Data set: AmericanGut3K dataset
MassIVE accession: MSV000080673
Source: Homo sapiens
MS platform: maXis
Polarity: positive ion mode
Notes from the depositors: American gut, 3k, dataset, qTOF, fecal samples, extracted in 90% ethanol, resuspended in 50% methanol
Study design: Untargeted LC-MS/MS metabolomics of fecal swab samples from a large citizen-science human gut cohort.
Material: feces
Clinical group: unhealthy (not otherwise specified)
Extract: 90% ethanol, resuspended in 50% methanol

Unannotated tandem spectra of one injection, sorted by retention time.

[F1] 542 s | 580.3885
masses = { 81.0288, 98.9822, 117.0895, 173.1164, 175.1299, 186.1243, 227.1946, 255.2354, 267.1718, 282.2802, 283.2621, 299.2990, 311.3064, 341.3152, 577.3684, 577.8855, 578.4195, 580.3909 };
heights = { 5, 4, 9, 5, 4, 4, 6, 9, 6, 5, 3, 4, 4, 5, 4, 6, 6, 100 };

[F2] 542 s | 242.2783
masses = { 85.0982, 149.1059, 242.2823 };
heights = { 11, 8, 100 };

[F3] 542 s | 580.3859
masses = { 81.0291, 97.1016, 98.9847, 117.0900, 227.2044, 228.2020, 255.2269, 273.1861, 282.2747, 283.2613, 302.2087, 310.3088, 324.2841, 551.6125, 577.3801, 577.9204, 578.4166, 580.3907 };
heights = { 5, 4, 6, 7, 11, 3, 4, 4, 8, 5, 5, 3, 6, 3, 3, 6, 3, 100 };

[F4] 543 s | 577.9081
masses = { 81.0294, 117.0908, 175.1280, 186.1209, 215.1475, 227.1958, 230.2806, 233.1731, 254.0541, 255.2328, 282.2807, 301.6932, 310.3064, 324.2896, 435.3490, 478.3225, 575.4035, 577.9148 };
heights = { 48, 60, 94, 41, 49, 100, 29, 41, 28, 54, 60, 26, 30, 89, 26, 26, 90, 45 };

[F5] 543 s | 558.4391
masses = { 87.0400, 123.0903, 124.0844, 126.0673, 138.1311, 171.0109, 175.1325, 227.1980, 237.2226, 257.2305, 262.2556, 265.2239, 311.2978, 319.1379, 353.0596, 360.9532, 555.4500, 556.3597 };
heights = { 10, 35, 100, 11, 7, 9, 9, 9, 7, 9, 9, 7, 8, 8, 8, 7, 11, 10 };

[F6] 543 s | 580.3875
masses = { 81.0295, 141.1014, 195.9091, 227.1990, 255.2328, 282.2798, 296.2614, 299.3102, 311.3158, 323.3009, 324.2890, 345.2168, 367.2867, 577.3702, 577.4706, 577.9137, 578.4365, 580.3903 };
heights = { 5, 4, 6, 11, 9, 12, 4, 6, 5, 4, 5, 4, 4, 4, 4, 5, 5, 100 };

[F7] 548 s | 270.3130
masses = { 145.0975, 156.1334, 227.0823, 230.1328, 231.0825, 270.3115 };
heights = { 6, 8, 4, 4, 6, 100 };

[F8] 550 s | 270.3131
masses = { 85.0976, 98.9826, 226.2508, 255.0591, 270.3139 };
heights = { 4, 5, 5, 5, 100 };

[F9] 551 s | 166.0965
masses = { 82.0283, 83.0574, 84.0421, 124.0849, 125.0782, 166.0955 };
heights = { 3, 4, 8, 86, 7, 100 };

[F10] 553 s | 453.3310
masses = { 109.0981, 111.1122, 135.1109, 187.0349, 284.8091, 393.9656, 415.0493, 420.3851, 435.3667, 450.9912, 451.3869, 453.3372 };
heights = { 7, 6, 5, 67, 6, 6, 5, 5, 7, 4, 9, 100 };

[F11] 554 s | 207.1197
masses = { 124.0854, 148.0847, 149.0588, 149.0844, 165.1109, 166.0983, 207.1230 };
heights = { 7, 29, 10, 8, 52, 12, 100 };

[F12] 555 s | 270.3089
masses = { 85.0976, 169.0034, 270.3129 };
heights = { 8, 4, 100 };

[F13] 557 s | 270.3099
masses = { 85.0997, 95.0854, 227.0856, 270.3123 };
heights = { 18, 5, 7, 100 };

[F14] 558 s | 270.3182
masses = { 85.0975, 92.0478, 101.0687, 211.1409, 229.1102, 230.1401, 252.1922 };
heights = { 100, 41, 32, 56, 27, 36, 32 };

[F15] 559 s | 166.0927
masses = { 82.0622, 83.0595, 84.0385, 123.0999, 124.0853, 125.0861, 148.0849, 149.0703, 150.1163, 164.1262, 166.0950 };
heights = { 3, 3, 4, 3, 56, 4, 2, 2, 2, 2, 100 };

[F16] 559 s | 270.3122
masses = { 85.0958, 127.0962, 146.0684, 217.1408, 231.0840, 270.3121 };
heights = { 4, 3, 4, 4, 3, 100 };

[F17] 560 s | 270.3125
masses = { 123.0883, 189.1152, 228.1416, 270.3140 };
heights = { 3, 6, 2, 100 };

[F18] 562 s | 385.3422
masses = { 81.0630, 109.0610, 133.0978, 147.1188, 161.1269, 177.1098, 205.1895, 217.0889, 219.9016, 225.0257, 338.3461, 341.1912, 367.3250, 371.2187, 381.3127, 383.2503, 383.3169, 385.3438 };
heights = { 7, 7, 5, 6, 7, 8, 9, 7, 6, 6, 11, 6, 8, 9, 4, 8, 8, 100 };

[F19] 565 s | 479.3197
masses = { 85.0992, 98.9831, 133.0829, 174.9319, 191.1089, 221.1190, 239.0417, 256.2691, 267.1709, 312.1295, 431.3564, 435.3621, 436.3705, 476.2602, 476.3047, 476.3833, 477.3998, 479.3183 };
heights = { 8, 100, 9, 7, 8, 8, 6, 6, 13, 6, 6, 6, 10, 6, 7, 7, 9, 42 };

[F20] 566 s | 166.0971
masses = { 83.0574, 84.0425, 124.0850, 125.0844, 148.0855, 149.1400, 166.0945 };
heights = { 3, 6, 61, 10, 8, 2, 100 };

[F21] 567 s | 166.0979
masses = { 81.0417, 83.0573, 84.0427, 120.9630, 124.0847, 125.0804, 126.0937, 138.0977, 148.0844, 149.0637, 152.0535, 166.0942 };
heights = { 2, 3, 4, 5, 75, 6, 2, 2, 7, 4, 3, 100 };

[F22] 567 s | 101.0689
masses = { 93.0535, 101.0699 };
heights = { 3, 100 };

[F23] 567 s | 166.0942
masses = { 82.0473, 84.0184, 84.0337, 85.0349, 124.0849, 125.0647, 125.0789, 127.0490, 148.0404, 148.0865, 150.0635, 166.0961 };
heights = { 4, 2, 3, 3, 74, 4, 4, 2, 4, 7, 3, 100 };

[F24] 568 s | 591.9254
masses = { 141.0782, 227.2000, 228.2045, 229.0232, 256.2353, 283.1508, 283.2610, 310.2990, 311.3010, 443.8876, 573.3937, 588.4117, 588.5496, 588.8992, 589.3523, 589.4085, 589.5615, 590.3914 };
heights = { 58, 94, 49, 52, 92, 46, 46, 100, 51, 60, 46, 72, 72, 57, 52, 97, 74, 69 };

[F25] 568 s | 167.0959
masses = { 84.0444, 86.0591, 98.0637, 107.9794, 124.0852, 125.0544, 125.0899, 148.0828, 149.1073, 150.0663, 167.0992 };
heights = { 12, 3, 3, 2, 100, 5, 12, 4, 4, 6, 30 };

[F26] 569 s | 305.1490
masses = { 91.0520, 113.0607, 155.9612, 168.0356, 169.0369, 174.0798, 212.2403, 303.1012, 303.1392, 305.1526 };
heights = { 18, 7, 5, 6, 5, 3, 4, 5, 5, 100 };

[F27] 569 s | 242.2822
masses = { 80.9453, 85.0986, 128.9518, 159.0445, 172.1091, 184.8818, 200.0839, 242.2822 };
heights = { 5, 14, 3, 5, 3, 3, 3, 100 };

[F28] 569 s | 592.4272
masses = { 87.0553, 95.0877, 109.0981, 227.1936, 283.2508, 285.1155, 291.2149, 310.3113, 311.3265, 348.2429, 566.5251, 573.3991, 589.3929, 589.4350, 589.5565, 589.8795, 590.3987, 592.4294 };
heights = { 30, 23, 23, 56, 56, 27, 24, 64, 30, 28, 27, 30, 29, 100, 55, 26, 28, 77 };

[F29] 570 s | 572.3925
masses = { 101.0743, 108.0781, 127.1529, 133.0819, 158.0553, 191.1779, 201.0492, 243.2290, 270.0908, 302.2975, 505.3027, 543.8735, 554.4232, 569.2244, 569.4161, 570.3021, 570.4152, 572.3878 };
heights = { 5, 7, 7, 5, 6, 7, 5, 7, 5, 5, 5, 7, 8, 8, 9, 5, 12, 100 };

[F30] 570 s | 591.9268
masses = { 162.9965, 171.1417, 178.1266, 215.1565, 227.1883, 283.1946, 283.2603, 310.3102, 312.2616, 369.1765, 456.9841, 469.0981, 588.5654, 589.3574, 589.4390, 589.7390, 590.3604, 590.4009 };
heights = { 40, 52, 40, 52, 41, 44, 65, 65, 36, 36, 40, 48, 46, 100, 41, 57, 52, 59 };

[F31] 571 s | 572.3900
masses = { 165.1703, 177.1103, 205.1174, 227.1995, 238.8332, 255.2302, 283.2867, 404.3046, 517.4298, 527.3513, 537.4552, 553.4440, 569.3185, 569.4065, 569.5776, 570.3244, 570.4167, 572.3875 };
heights = { 8, 11, 7, 8, 7, 8, 8, 7, 8, 8, 8, 7, 8, 11, 15, 12, 21, 100 };

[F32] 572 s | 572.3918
masses = { 140.0815, 152.1499, 184.8880, 227.2003, 249.2161, 249.2542, 311.2018, 313.2993, 360.7574, 383.2214, 541.3673, 551.5085, 568.5645, 569.4066, 569.4745, 570.0465, 570.4042, 572.3918 };
heights = { 7, 6, 4, 9, 4, 6, 5, 8, 5, 5, 4, 4, 6, 4, 4, 5, 14, 100 };

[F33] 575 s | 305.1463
masses = { 91.0504, 158.1037, 172.1003, 212.2364, 303.1387 };
heights = { 43, 31, 54, 33, 100 };

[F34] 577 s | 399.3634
masses = { 98.0633, 110.0686, 139.1559, 159.1171, 163.1438, 177.1131, 180.0832, 204.1794, 205.1617, 223.0924, 246.1857, 264.2724, 277.1213, 284.8194, 381.3508, 397.2883, 397.3139, 399.3582 };
heights = { 9, 9, 9, 8, 6, 7, 7, 7, 8, 7, 6, 6, 7, 8, 8, 8, 8, 100 };

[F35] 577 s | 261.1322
masses = { 151.0536, 180.8713, 190.0479, 240.7979 };
heights = { 100, 60, 70, 87 };

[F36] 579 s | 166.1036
masses = { 84.0439, 107.0625, 123.0820, 124.0852, 125.0802, 148.0861, 149.0883 };
heights = { 5, 4, 4, 100, 3, 11, 2 };

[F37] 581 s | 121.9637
masses = { 121.9638, 122.0672, 122.0947 };
heights = { 100, 39, 67 };

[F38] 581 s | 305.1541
masses = { 82.9447, 91.0531, 104.0053, 113.0602, 138.9032, 186.2096, 191.0159, 201.9189, 212.2339, 213.2363, 272.1144, 287.1196, 303.1417, 305.1548 };
heights = { 4, 8, 4, 4, 5, 6, 3, 7, 9, 8, 7, 3, 17, 100 };

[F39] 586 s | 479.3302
masses = { 98.9821, 116.9923, 124.9342, 133.0862, 142.9458, 183.1754, 189.1304, 214.1113, 226.8875, 239.0792, 267.1804, 311.1340, 435.3276, 436.3561, 479.3238 };
heights = { 18, 5, 9, 4, 3, 5, 3, 3, 5, 4, 9, 5, 3, 4, 100 };

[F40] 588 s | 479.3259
masses = { 98.9816, 124.9327, 167.0622, 267.1724, 310.9771, 311.0507, 311.1432, 313.0123, 411.0284, 432.3545, 435.3653, 464.9778, 479.3225 };
heights = { 13, 4, 4, 5, 5, 3, 10, 3, 4, 4, 4, 3, 100 };

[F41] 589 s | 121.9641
masses = { 121.9641 };
heights = { 100 };

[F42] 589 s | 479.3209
masses = { 98.9855, 100.9859, 116.9923, 124.9333, 207.8106, 267.1730, 311.1298, 321.2031, 378.9922, 419.2561, 419.9965, 435.3439, 436.3636, 460.3474, 463.3523, 477.2229, 477.3658, 479.3228 };
heights = { 7, 8, 4, 19, 4, 4, 6, 3, 3, 5, 4, 3, 3, 4, 4, 4, 3, 100 };

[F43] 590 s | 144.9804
masses = { 80.9330, 85.0378, 86.0394, 98.0582, 121.9636, 123.9692, 131.9605, 144.9778 };
heights = { 3, 3, 3, 3, 100, 9, 32, 40 };

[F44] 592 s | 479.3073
masses = { 98.9838, 124.9358, 140.9703, 225.0494, 254.9993, 267.1713, 268.1616, 309.1648, 311.1343, 359.2059, 435.3539, 436.3625, 460.4735, 476.3189 };
heights = { 100, 49, 24, 25, 21, 16, 21, 37, 80, 20, 43, 21, 33, 39 };

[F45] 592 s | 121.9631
masses = { 99.0534, 105.0684, 121.9604 };
heights = { 76, 44, 100 };

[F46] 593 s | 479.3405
masses = { 98.9825, 124.9078, 124.9298, 147.0515, 168.0331, 195.1198, 226.9460, 245.1064, 259.0176, 311.1344, 315.0547, 325.9967, 334.9747, 345.2359, 346.8174, 375.2776, 437.3760, 476.2906 };
heights = { 100, 16, 20, 19, 14, 17, 14, 17, 15, 65, 16, 16, 13, 21, 14, 12, 23, 21 };

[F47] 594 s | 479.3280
masses = { 98.9830, 124.9321, 135.1129, 137.0108, 170.0277, 190.9706, 223.0471, 239.1507, 267.1761, 278.2452, 311.1409, 312.1362, 381.3247, 389.2301, 436.3751, 477.3777, 479.3229 };
heights = { 10, 6, 6, 4, 5, 5, 3, 4, 3, 5, 10, 3, 4, 4, 4, 5, 100 };

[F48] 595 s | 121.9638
masses = { 121.9656, 122.0687, 122.0935 };
heights = { 100, 50, 30 };

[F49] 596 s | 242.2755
masses = { 149.1068, 227.1165, 233.9062, 237.8019 };
heights = { 84, 72, 76, 100 };

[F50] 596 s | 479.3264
masses = { 98.9805, 127.0728, 151.0779, 168.0325, 174.0931, 175.9521, 190.9056, 217.0414, 249.1593, 293.9875, 311.1356, 313.1521, 337.1501, 379.1523, 412.9869, 438.9596, 476.2878, 479.3251 };
heights = { 8, 5, 3, 4, 5, 5, 6, 6, 5, 5, 4, 5, 6, 6, 7, 9, 5, 100 };

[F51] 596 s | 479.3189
masses = { 98.9809, 124.9345, 135.0762, 190.9045, 212.0449, 227.1886, 245.0805, 260.7910, 267.1741, 283.1606, 299.1994, 310.9925, 311.1339, 410.2631, 422.3073, 435.3692, 467.9378, 479.3246 };
heights = { 12, 5, 2, 2, 2, 4, 4, 2, 2, 3, 2, 3, 4, 2, 3, 3, 3, 100 };

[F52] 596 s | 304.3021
masses = { 86.0964, 147.0135, 149.0476, 151.0048, 155.9606, 203.0559, 205.1041, 212.2374, 217.0397, 229.1046, 230.0947, 235.9633, 302.3022, 304.3042 };
heights = { 15, 34, 13, 15, 12, 10, 11, 35, 11, 16, 11, 9, 15, 100 };

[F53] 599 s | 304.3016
masses = { 87.9680, 91.0512, 168.0389, 170.0265, 190.0191, 190.9805, 191.0087, 212.2342, 214.2242, 214.9971, 218.1293, 219.1163, 236.9791, 244.9014, 302.3163 };
heights = { 34, 40, 53, 41, 100, 28, 38, 29, 31, 31, 33, 29, 41, 45, 29 };

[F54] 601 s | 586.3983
masses = { 135.1167, 147.0100, 169.0374, 171.1095, 211.0437, 251.2934, 395.6597, 421.1733, 455.9978, 518.3293, 522.8491, 523.3047, 569.3676, 583.3055, 583.3953, 583.4777, 584.8794, 586.4041 };
heights = { 8, 7, 11, 8, 8, 9, 9, 7, 12, 7, 8, 11, 12, 8, 10, 12, 7, 100 };

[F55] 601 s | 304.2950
masses = { 91.0440, 124.0906, 147.0156, 155.9643, 168.0367, 170.0300, 190.0183, 203.1073, 212.2376, 218.9185, 227.1244, 302.1325, 302.3132, 304.2964 };
heights = { 14, 18, 20, 14, 65, 14, 18, 11, 64, 12, 17, 13, 21, 100 };

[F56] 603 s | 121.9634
masses = { 98.9491, 121.9638 };
heights = { 12, 100 };

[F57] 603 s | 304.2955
masses = { 90.9744, 91.0517, 104.0078, 106.0828, 126.0718, 147.0128, 152.1433, 168.0401, 170.0266, 190.0204, 199.1227, 212.2366, 227.1162, 260.9815, 280.9318, 285.0992, 302.3099, 304.2982 };
heights = { 12, 13, 8, 13, 7, 6, 11, 6, 11, 13, 6, 41, 7, 7, 10, 8, 18, 100 };

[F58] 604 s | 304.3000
masses = { 89.0463, 91.0541, 104.0077, 107.0833, 168.0366, 190.0177, 212.2368, 213.2384, 218.1482, 221.1866, 258.0051, 286.1270, 302.3131, 304.2961 };
heights = { 11, 10, 15, 8, 21, 16, 17, 17, 6, 7, 7, 12, 8, 100 };

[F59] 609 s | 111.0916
masses = { 83.0512, 111.0903 };
heights = { 5, 100 };

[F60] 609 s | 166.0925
masses = { 107.0497, 110.0651, 124.0855, 125.0782, 166.0958 };
heights = { 4, 4, 50, 9, 100 };

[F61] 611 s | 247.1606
masses = { 124.0535, 124.0851, 125.0666, 125.0906, 146.9709, 162.0928, 165.1123, 178.0176, 247.1637 };
heights = { 9, 100, 5, 4, 6, 4, 6, 11, 17 };

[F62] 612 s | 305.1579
masses = { 91.0502, 128.0629, 168.0448, 184.2385, 190.0173, 212.2268, 214.9782, 258.0065, 287.0563, 303.1421, 305.1553 };
heights = { 24, 4, 3, 6, 15, 10, 6, 4, 5, 13, 100 };

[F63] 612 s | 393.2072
masses = { 90.9749, 158.9637, 216.9232, 226.9529, 227.9482, 258.0115, 322.9921, 326.9374, 393.2102 };
heights = { 13, 10, 5, 23, 6, 11, 6, 6, 100 };

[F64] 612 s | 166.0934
masses = { 83.0570, 107.0565, 109.0739, 124.0575, 124.0839, 125.0709, 148.0836, 166.0935 };
heights = { 4, 6, 6, 4, 95, 13, 7, 100 };

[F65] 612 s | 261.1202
masses = { 160.0816, 162.0827, 175.1067, 176.1208, 192.0248, 192.0653, 203.0415, 218.1920 };
heights = { 59, 84, 81, 50, 100, 75, 97, 91 };

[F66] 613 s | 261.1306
masses = { 80.9461, 90.9754, 101.0676, 106.0139, 124.0864, 261.1296 };
heights = { 6, 33, 7, 7, 9, 100 };

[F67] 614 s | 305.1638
masses = { 90.9745, 91.0525, 147.0163, 151.0098, 168.0330, 170.0298, 177.0771, 190.0185, 191.0116, 210.1291, 212.2339, 217.0850, 221.1338, 303.1380, 303.3019 };
heights = { 33, 100, 20, 19, 70, 33, 19, 30, 20, 18, 45, 22, 17, 55, 18 };

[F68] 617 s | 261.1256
masses = { 104.0095, 179.0001, 180.1136, 202.0920, 259.1102, 261.1276 };
heights = { 5, 5, 5, 7, 6, 100 };

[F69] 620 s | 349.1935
masses = { 87.9737, 90.9728, 170.0481, 214.9938, 341.7857, 347.1714, 347.3286 };
heights = { 33, 100, 35, 51, 96, 33, 29 };

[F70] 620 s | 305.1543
masses = { 91.0545, 92.0545, 104.0079, 113.0593, 168.0347, 170.0216, 170.9880, 190.0173, 195.9694, 203.1416, 212.2347, 213.2390, 237.0518, 303.0816, 303.1411, 305.1552 };
heights = { 12, 3, 5, 6, 24, 4, 4, 10, 4, 5, 18, 7, 4, 3, 9, 100 };

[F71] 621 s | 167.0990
masses = { 84.0423, 85.0418, 86.0820, 124.0846, 125.0286, 125.0683, 125.0825, 126.0742, 148.0701, 148.0903, 151.0111, 167.1028 };
heights = { 5, 9, 7, 100, 4, 9, 12, 6, 5, 18, 6, 11 };

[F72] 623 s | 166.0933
masses = { 80.0477, 84.0413, 106.0551, 124.0855, 125.0746, 131.0705, 148.0846, 149.0656, 166.0948 };
heights = { 3, 13, 4, 90, 12, 4, 4, 4, 100 };

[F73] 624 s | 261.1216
masses = { 90.9747, 158.9576, 202.0992, 230.1227 };
heights = { 100, 26, 21, 46 };

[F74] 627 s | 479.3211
masses = { 98.9853, 148.0046, 163.0107, 195.9629, 201.0258, 252.8669, 255.0051, 268.8062, 276.9438, 311.1336, 312.1384, 330.1458, 421.1814, 435.3688, 439.0142, 451.4522, 452.1694, 479.3208 };
heights = { 5, 7, 10, 6, 5, 6, 8, 8, 5, 25, 5, 7, 6, 8, 5, 5, 7, 100 };

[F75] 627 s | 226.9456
masses = { 90.9752, 91.9836, 158.9645, 202.9781 };
heights = { 100, 5, 37, 6 };
